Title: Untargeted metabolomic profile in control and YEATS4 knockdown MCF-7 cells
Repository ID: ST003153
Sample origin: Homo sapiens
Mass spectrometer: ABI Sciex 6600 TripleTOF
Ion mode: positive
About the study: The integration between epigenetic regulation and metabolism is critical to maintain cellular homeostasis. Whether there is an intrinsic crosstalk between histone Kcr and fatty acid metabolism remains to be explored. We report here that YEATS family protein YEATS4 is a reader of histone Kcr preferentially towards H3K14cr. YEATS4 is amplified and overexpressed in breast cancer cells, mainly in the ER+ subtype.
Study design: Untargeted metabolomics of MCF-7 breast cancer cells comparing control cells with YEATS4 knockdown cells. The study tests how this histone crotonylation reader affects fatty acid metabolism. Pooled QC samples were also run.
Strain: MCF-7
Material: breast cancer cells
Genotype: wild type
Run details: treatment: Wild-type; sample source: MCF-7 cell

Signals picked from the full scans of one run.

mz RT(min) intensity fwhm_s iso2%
160.066 6.72 1.7e4 2 -
344.079 6.72 1.6e4 3 -
345.119 6.72 1.4e4 3 -
565.163 6.74 1.2e5 3 10
426.066 6.74 3.6e4 3 -
348.087 6.75 1.1e6 9 -
276.130 6.75 1.9e4 3 -
363.202 6.77 1.8e4 3 -
608.118 6.78 1.1e6 4 3
204.095 6.78 5.0e5 5 1
138.060 6.78 3.6e5 4 -
186.083 6.78 2.9e5 4 1
405.027 6.78 1.6e5 4 2
168.072 6.78 1.3e5 4 -
407.184 6.78 9.5e4 4 4
422.054 6.78 7.9e4 4 2
1012.139 6.78 7.5e4 3 9
809.051 6.78 5.0e4 3 -
625.143 6.78 4.4e4 4 4
126.059 6.78 3.9e4 5 -
96.047 6.78 2.9e4 4 -
826.077 6.78 1.5e4 4 7
144.071 6.79 1.1e5 5 -
630.098 6.79 4.9e4 6 5
955.195 6.79 2.0e4 5 11
646.067 6.79 1.5e4 5 10
98.987 6.82 2.6e4 8 -
350.090 6.82 1.4e4 10 -
136.066 6.83 5.5e4 13 -
664.147 6.85 2.8e6 4 4
332.576 6.85 3.6e5 5 -
123.059 6.85 1.8e5 6 -
542.091 6.85 1.5e5 5 5
524.080 6.85 8.2e4 5 5
428.054 6.85 4.0e4 5 -
232.092 6.85 1.6e4 5 -
686.128 6.86 4.6e4 5 9
336.153 6.87 1.8e4 5 7
234.095 6.87 1.6e4 6 -
335.088 6.88 3.5e4 3 -
405.215 6.90 3.4e4 3 -
170.098 6.91 1.5e4 18 -
212.052 6.95 5.4e5 4 -
325.057 6.95 6.4e4 7 -
423.097 6.95 5.5e4 3 -
559.130 6.95 3.6e4 3 5
114.070 6.95 2.5e4 4 -
132.081 6.95 2.4e4 4 -
216.022 6.95 2.1e4 3 -
290.032 6.95 1.8e4 4 -
489.136 6.97 2.0e5 3 2
615.182 6.97 2.6e4 4 -
305.111 6.98 2.0e5 3 -
148.066 6.98 2.0e5 3 -
327.092 6.98 7.5e4 4 -
550.151 6.98 7.0e4 7 9
324.072 6.98 2.9e4 4 -
343.067 6.98 1.7e4 3 -
405.027 6.99 1.3e5 4 2
584.114 6.99 4.7e4 3 4
247.103 6.99 4.0e4 4 -
422.055 6.99 3.5e4 4 -
567.085 6.99 1.5e4 3 -
568.164 7.01 7.7e4 7 10
490.246 7.01 3.0e4 4 4
479.265 7.01 1.6e4 4 36
315.093 7.04 1.6e5 3 -
322.084 7.04 4.8e4 4 -
293.110 7.04 4.5e4 3 -
447.086 7.04 2.4e4 4 -
156.082 7.08 1.0e5 29 -
110.075 7.08 6.9e4 29 -
277.151 7.08 1.6e4 4 -
223.084 7.12 7.4e4 15 4
356.090 7.12 4.6e4 3 -
284.065 7.12 2.6e4 7 2
304.174 7.13 2.4e4 4 -
444.051 7.16 2.4e4 3 -
170.064 7.21 2.0e4 15 -
234.096 7.23 2.2e4 4 -
324.072 7.24 2.0e4 7 -
277.114 7.24 1.9e4 4 -
340.096 7.28 2.6e4 4 -
329.207 7.31 3.1e4 11 3
364.081 7.32 3.1e4 9 3
291.143 7.38 9.9e4 6 2
351.713 7.38 2.8e4 4 -
619.331 7.41 1.5e4 4 -
399.162 7.42 6.2e4 8 4
612.155 7.48 7.9e4 4 9
550.150 7.49 1.7e4 5 11
263.063 7.54 2.8e4 16 -
598.092 7.55 1.6e5 3 5
581.065 7.55 8.5e4 3 6
422.052 7.55 6.2e4 4 5
603.046 7.55 3.5e4 3 -
405.026 7.56 2.1e5 3 -
764.140 7.56 2.1e4 4 11
98.987 7.58 2.1e4 26 -
344.075 7.60 2.1e4 5 -
